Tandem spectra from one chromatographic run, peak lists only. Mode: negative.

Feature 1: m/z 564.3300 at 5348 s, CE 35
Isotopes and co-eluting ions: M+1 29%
#m/z,Rel. Int.
504.363,10000

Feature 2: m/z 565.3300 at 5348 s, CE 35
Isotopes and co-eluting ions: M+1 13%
#m/z,Rel. Int.
505.346,1743
504.382,10000

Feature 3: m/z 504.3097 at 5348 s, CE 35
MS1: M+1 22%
#m/z,Rel. Int.
279.259,10000

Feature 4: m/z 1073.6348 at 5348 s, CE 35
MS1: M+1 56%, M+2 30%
#m/z,Rel. Int.
958.919,2563
826.260,3406
714.563,3271
656.295,1716
554.184,10000
521.336,4939

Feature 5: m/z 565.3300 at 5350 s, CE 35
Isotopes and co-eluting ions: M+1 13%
#m/z,Rel. Int.
505.324,1177
504.392,10000

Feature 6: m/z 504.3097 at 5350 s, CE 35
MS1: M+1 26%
#m/z,Rel. Int.
279.257,10000

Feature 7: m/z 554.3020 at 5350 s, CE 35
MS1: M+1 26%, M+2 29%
#m/z,Rel. Int.
504.338,10000

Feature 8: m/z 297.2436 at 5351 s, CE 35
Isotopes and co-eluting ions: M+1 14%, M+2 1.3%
#m/z,Rel. Int.
279.280,10000
253.228,1334
237.287,3037
235.208,1235
223.178,1175
209.232,1842

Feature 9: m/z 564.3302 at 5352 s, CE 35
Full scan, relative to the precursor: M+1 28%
#m/z,Rel. Int.
505.348,2664
504.390,10000

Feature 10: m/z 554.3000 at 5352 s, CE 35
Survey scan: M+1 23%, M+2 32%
#m/z,Rel. Int.
504.353,10000

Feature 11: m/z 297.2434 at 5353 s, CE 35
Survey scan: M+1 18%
#m/z,Rel. Int.
280.216,670
279.239,10000
277.164,445
261.286,504
253.178,1549
235.292,977
223.190,1110

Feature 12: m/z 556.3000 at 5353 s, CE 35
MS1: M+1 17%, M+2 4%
#m/z,Rel. Int.
506.438,1646
505.345,5049
504.357,10000
277.153,836

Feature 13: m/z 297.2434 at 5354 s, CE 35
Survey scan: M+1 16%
#m/z,Rel. Int.
280.263,576
279.207,10000
277.290,439
251.218,2900
237.273,3252
235.183,856
223.256,1011
209.267,2153
207.231,420
181.232,671

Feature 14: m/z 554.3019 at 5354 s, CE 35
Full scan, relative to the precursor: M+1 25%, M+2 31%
#m/z,Rel. Int.
504.340,10000

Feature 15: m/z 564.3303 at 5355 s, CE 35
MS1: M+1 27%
#m/z,Rel. Int.
506.337,10000
505.422,4153
504.470,1367

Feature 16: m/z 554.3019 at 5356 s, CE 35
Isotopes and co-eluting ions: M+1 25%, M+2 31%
#m/z,Rel. Int.
506.339,1273
505.378,3972
504.373,10000
277.220,449

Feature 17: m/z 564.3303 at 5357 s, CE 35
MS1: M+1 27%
#m/z,Rel. Int.
506.367,10000
505.343,2489
504.338,1104

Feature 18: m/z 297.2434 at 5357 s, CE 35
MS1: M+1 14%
#m/z,Rel. Int.
295.324,421
281.281,423
280.277,3765
279.223,10000
253.233,532
252.226,837
251.261,2842
237.265,3423
236.109,320
235.208,1057
225.193,372
224.213,361
223.257,954
210.126,352
207.210,367
181.142,632

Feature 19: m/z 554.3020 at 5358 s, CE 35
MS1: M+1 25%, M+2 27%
#m/z,Rel. Int.
505.347,6973
504.376,10000
277.144,457

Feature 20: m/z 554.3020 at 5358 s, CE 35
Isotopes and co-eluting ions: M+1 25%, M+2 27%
#m/z,Rel. Int.
506.385,1641
505.349,4170
504.353,10000
277.249,398

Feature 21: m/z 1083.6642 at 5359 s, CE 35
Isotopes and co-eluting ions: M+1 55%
#m/z,Rel. Int.
631.346,3486
564.125,5571
504.364,10000
306.215,2075

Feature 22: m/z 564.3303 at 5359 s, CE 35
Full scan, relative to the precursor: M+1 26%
#m/z,Rel. Int.
506.362,10000
505.401,5986
504.470,1709

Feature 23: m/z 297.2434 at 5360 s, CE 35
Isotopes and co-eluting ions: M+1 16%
#m/z,Rel. Int.
295.360,416
280.304,2515
279.240,10000
261.310,491
253.237,555
252.316,662
237.239,2993
223.256,931
210.250,470
209.197,1986
207.266,411
181.109,582

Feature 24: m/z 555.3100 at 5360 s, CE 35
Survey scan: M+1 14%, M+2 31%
#m/z,Rel. Int.
505.346,7729
504.375,10000
329.320,346

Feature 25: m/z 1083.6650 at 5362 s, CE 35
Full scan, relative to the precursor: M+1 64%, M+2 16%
#m/z,Rel. Int.
559.041,10000
506.870,1904

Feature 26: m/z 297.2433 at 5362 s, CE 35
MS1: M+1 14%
#m/z,Rel. Int.
295.244,321
280.185,3625
279.226,10000
277.295,666
261.313,448
254.256,302
253.277,493
252.310,605
238.264,1030
237.244,3098
225.284,347
223.197,1167
209.204,1868
207.183,537
181.116,375

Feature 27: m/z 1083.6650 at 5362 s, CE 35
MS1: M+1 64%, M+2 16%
#m/z,Rel. Int.
1024.486,3438
967.423,687
922.456,10000
752.526,937

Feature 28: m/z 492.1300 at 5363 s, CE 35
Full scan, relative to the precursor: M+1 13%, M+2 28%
#m/z,Rel. Int.
456.247,10000
455.260,1400
454.209,4763

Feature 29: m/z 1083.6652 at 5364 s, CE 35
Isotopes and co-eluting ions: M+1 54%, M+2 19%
#m/z,Rel. Int.
1035.804,4041
1025.104,3589
633.736,10000
525.455,2269

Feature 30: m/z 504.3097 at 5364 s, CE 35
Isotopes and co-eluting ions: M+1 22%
#m/z,Rel. Int.
307.310,800
280.290,5801
279.294,10000

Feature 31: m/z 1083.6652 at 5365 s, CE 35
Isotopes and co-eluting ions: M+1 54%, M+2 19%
#m/z,Rel. Int.
1065.647,2756
1040.340,4902
1024.174,10000
753.552,2418
651.569,2737
504.731,2866
479.442,2205
383.269,2622

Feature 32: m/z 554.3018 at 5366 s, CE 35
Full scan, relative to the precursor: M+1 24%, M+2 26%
#m/z,Rel. Int.
505.441,7051
504.403,10000

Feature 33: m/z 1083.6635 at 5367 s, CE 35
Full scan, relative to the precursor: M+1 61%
#m/z,Rel. Int.
774.387,10000
772.009,1665
565.110,3594

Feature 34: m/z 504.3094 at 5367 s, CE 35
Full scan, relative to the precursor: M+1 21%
#m/z,Rel. Int.
308.273,611
307.270,1008
280.228,4021
279.258,10000

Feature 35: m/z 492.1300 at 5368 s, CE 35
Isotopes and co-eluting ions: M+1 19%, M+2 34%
#m/z,Rel. Int.
456.237,10000
455.189,1764
454.237,4541

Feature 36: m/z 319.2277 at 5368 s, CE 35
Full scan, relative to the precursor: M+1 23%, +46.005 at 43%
#m/z,Rel. Int.
301.318,10000
291.346,318
275.342,2451
257.261,3054
208.068,340
179.087,4810
167.172,551
163.074,680
135.138,420

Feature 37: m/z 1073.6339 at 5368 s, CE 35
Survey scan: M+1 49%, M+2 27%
#m/z,Rel. Int.
1027.977,10000
1023.276,6899
1018.203,8843

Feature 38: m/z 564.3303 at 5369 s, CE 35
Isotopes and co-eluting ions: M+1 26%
#m/z,Rel. Int.
504.353,10000

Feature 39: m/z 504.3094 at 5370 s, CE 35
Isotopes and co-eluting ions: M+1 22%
#m/z,Rel. Int.
307.328,1383
280.262,3840
279.233,10000

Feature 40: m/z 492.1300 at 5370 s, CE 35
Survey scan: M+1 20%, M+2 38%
#m/z,Rel. Int.
456.241,10000
455.272,1948
454.224,4924

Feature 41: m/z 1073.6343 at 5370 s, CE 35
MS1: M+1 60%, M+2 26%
#m/z,Rel. Int.
985.611,10000

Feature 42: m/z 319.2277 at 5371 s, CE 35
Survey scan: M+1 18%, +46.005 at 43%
#m/z,Rel. Int.
301.246,10000
291.337,443
275.227,2013
257.295,2881
179.105,4167
167.047,493
155.096,627
134.996,470

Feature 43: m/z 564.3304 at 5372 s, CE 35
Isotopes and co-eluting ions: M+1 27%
#m/z,Rel. Int.
504.345,10000

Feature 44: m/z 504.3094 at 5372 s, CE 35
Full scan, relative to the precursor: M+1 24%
#m/z,Rel. Int.
307.313,2030
279.249,10000

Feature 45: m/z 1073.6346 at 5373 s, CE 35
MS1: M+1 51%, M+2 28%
#m/z,Rel. Int.
1037.300,5508
987.936,10000
878.522,2761
831.451,5171

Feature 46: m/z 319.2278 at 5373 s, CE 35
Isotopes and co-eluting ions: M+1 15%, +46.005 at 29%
#m/z,Rel. Int.
301.296,10000
275.245,1615
257.275,2272
208.042,392
179.133,4924
163.080,817
155.068,310
139.169,306
135.080,366

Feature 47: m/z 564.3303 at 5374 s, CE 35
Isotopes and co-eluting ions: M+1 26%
#m/z,Rel. Int.
504.336,10000

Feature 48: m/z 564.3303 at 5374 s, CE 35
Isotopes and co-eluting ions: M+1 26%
#m/z,Rel. Int.
505.317,3315
504.384,10000

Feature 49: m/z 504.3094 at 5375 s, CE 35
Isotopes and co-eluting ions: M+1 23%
#m/z,Rel. Int.
307.300,2539
279.283,10000
224.132,310

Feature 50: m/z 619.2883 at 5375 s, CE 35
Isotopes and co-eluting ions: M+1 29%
#m/z,Rel. Int.
604.256,555
602.760,1085
588.593,612
587.130,692
583.898,440
582.410,388
574.941,818
563.724,420
561.340,309
543.384,442
528.448,489
487.687,388
477.023,351
464.661,835
409.685,462
364.267,529
334.137,526
333.195,2174
320.902,357
318.373,386
315.070,10000
298.307,2822
271.314,345
259.229,1586
242.022,428
241.023,6050
222.920,2659

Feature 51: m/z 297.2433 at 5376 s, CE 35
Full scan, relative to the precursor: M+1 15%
#m/z,Rel. Int.
279.261,10000
277.257,390
261.219,357
253.269,539
251.289,1978
237.223,2720
235.256,1079
225.241,455
223.275,1150
209.253,2271
185.175,886
181.125,518

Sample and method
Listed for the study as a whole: food metagenome, blank sample
Instrument: LTQ-FT (Thermo Fisher Scientific)
Sample: organism: food metagenome; food: Pork sausage Vienna
Study: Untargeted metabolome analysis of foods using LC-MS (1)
